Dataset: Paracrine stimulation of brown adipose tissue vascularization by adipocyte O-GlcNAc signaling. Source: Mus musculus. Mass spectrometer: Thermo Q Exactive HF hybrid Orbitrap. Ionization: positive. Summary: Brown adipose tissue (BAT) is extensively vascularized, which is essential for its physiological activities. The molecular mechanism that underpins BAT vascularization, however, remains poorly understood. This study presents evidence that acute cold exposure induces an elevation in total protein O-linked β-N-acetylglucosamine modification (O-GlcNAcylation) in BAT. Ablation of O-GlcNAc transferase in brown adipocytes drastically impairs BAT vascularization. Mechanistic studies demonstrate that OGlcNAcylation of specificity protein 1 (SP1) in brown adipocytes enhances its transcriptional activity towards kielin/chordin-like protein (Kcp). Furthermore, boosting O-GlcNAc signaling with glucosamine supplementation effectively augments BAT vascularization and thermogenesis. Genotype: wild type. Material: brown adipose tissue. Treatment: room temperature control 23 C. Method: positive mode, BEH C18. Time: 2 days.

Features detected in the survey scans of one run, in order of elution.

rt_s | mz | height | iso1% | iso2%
492 | 411.272 | 1.2e6 | 23 | -
492 | 313.237 | 8.7e5 | 22 | -
492 | 295.227 | 7.4e5 | 20 | -
492 | 277.216 | 6.2e5 | 19 | -
492 | 186.185 | 4.4e5 | - | -
492 | 209.154 | 3.4e5 | - | -
492 | 371.279 | 3.3e5 | - | -
492 | 258.279 | 1.3e6 | 16 | -
493 | 338.266 | 2.3e6 | 18 | -
493 | 316.285 | 1.5e6 | 19 | -
493 | 298.274 | 8.8e5 | 17 | -
493 | 280.263 | 4.3e5 | - | -
493 | 318.300 | 3.6e5 | - | -
494 | 327.078 | 7.1e5 | 17 | -
494 | 223.064 | 4.7e5 | - | -
494 | 111.117 | 2.1e6 | 8 | -
494 | 113.096 | 1.9e6 | 7 | -
494 | 127.112 | 1.3e6 | 8 | -
494 | 95.086 | 8.6e5 | - | -
494 | 153.089 | 7.0e5 | - | -
494 | 81.031 | 6.0e5 | - | -
494 | 264.253 | 5.8e5 | - | -
494 | 245.106 | 4.3e5 | - | -
494 | 307.094 | 4.2e5 | - | -
494 | 167.162 | 3.8e5 | - | -
494 | 228.269 | 3.5e5 | - | -
496 | 291.195 | 2.3e6 | 17 | -
496 | 125.986 | 1.6e6 | - | -
496 | 331.188 | 1.2e6 | 15 | -
496 | 214.253 | 5.3e5 | - | -
496 | 142.159 | 4.7e5 | - | -
496 | 165.055 | 4.5e5 | - | -
496 | 253.144 | 3.6e5 | - | -
497 | 415.211 | 4.4e6 | 25 | -
497 | 432.238 | 1.9e6 | 23 | -
497 | 300.289 | 1.7e6 | 19 | -
497 | 257.151 | 1.2e6 | 15 | -
497 | 149.096 | 8.7e5 | 13 | -
497 | 460.269 | 7.4e5 | 31 | -
497 | 453.167 | 5.3e5 | 23 | -
497 | 227.083 | 2.9e5 | - | -
497 | 437.193 | 3.9e6 | 25 | 4
497 | 163.075 | 2.5e6 | 10 | -
497 | 343.154 | 8.6e5 | - | -
497 | 351.214 | 3.5e5 | 20 | -
497 | 346.259 | 3.3e5 | 19 | -
498 | 229.141 | 4.4e6 | - | -
498 | 161.096 | 2.6e6 | 12 | -
498 | 299.162 | 2.5e6 | 19 | -
498 | 198.185 | 1.6e6 | 13 | -
498 | 365.136 | 1.5e6 | 19 | -
498 | 203.107 | 1.3e6 | 13 | -
498 | 311.222 | 7.9e5 | 15 | -
498 | 293.211 | 7.0e5 | 21 | -
498 | 221.117 | 5.5e5 | - | -
498 | 220.167 | 3.8e5 | - | -
498 | 270.243 | 3.1e5 | - | -
499 | 208.167 | 1.1e6 | - | -
499 | 158.972 | 4.6e5 | - | -
500 | 115.039 | 4.2e5 | - | -
501 | 301.177 | 4.1e6 | 16 | -
501 | 245.175 | 2.2e6 | 14 | -
501 | 267.157 | 1.7e6 | 15 | -
501 | 107.049 | 1.2e6 | - | -
501 | 335.219 | 6.1e5 | 25 | -
501 | 167.070 | 3.8e5 | - | -
501 | 363.148 | 3.4e5 | - | -
501 | 372.311 | 3.1e5 | - | -
501 | 333.203 | 3.0e5 | - | -
501 | 75.044 | 2.3e6 | - | -
501 | 271.167 | 8.5e5 | - | -
501 | 330.264 | 3.0e5 | - | -
502 | 286.274 | 1.5e6 | 18 | -
502 | 440.337 | 4.4e5 | 25 | -
502 | 336.251 | 3.3e5 | - | -
502 | 415.211 | 2.8e6 | 26 | 4
502 | 338.266 | 2.2e6 | 19 | -
502 | 316.284 | 2.1e6 | 18 | -
502 | 298.274 | 8.1e5 | 21 | -
502 | 143.997 | 3.4e5 | - | -
502 | 270.243 | 3.1e5 | - | -
503 | 337.235 | 2.1e6 | 18 | -
503 | 279.232 | 1.4e6 | 22 | -
503 | 315.253 | 1.3e6 | 17 | -
503 | 297.242 | 1.1e6 | 18 | -
503 | 294.243 | 1.0e6 | - | -
504 | 219.174 | 1.3e6 | 14 | -
504 | 316.225 | 4.7e5 | - | -
504 | 163.112 | 4.6e5 | - | -
504 | 125.986 | 1.7e6 | - | -
504 | 184.986 | 1.4e6 | - | -
505 | 251.201 | 9.4e5 | 16 | -
505 | 239.162 | 1.1e6 | - | -
505 | 199.169 | 9.1e5 | 16 | -
506 | 360.180 | 4.8e6 | 21 | 2
506 | 229.141 | 4.7e6 | - | -
506 | 105.034 | 2.0e6 | 7 | -
506 | 388.212 | 2.0e6 | 25 | -
506 | 181.159 | 6.9e5 | 14 | -
506 | 381.110 | 5.9e5 | 25 | -
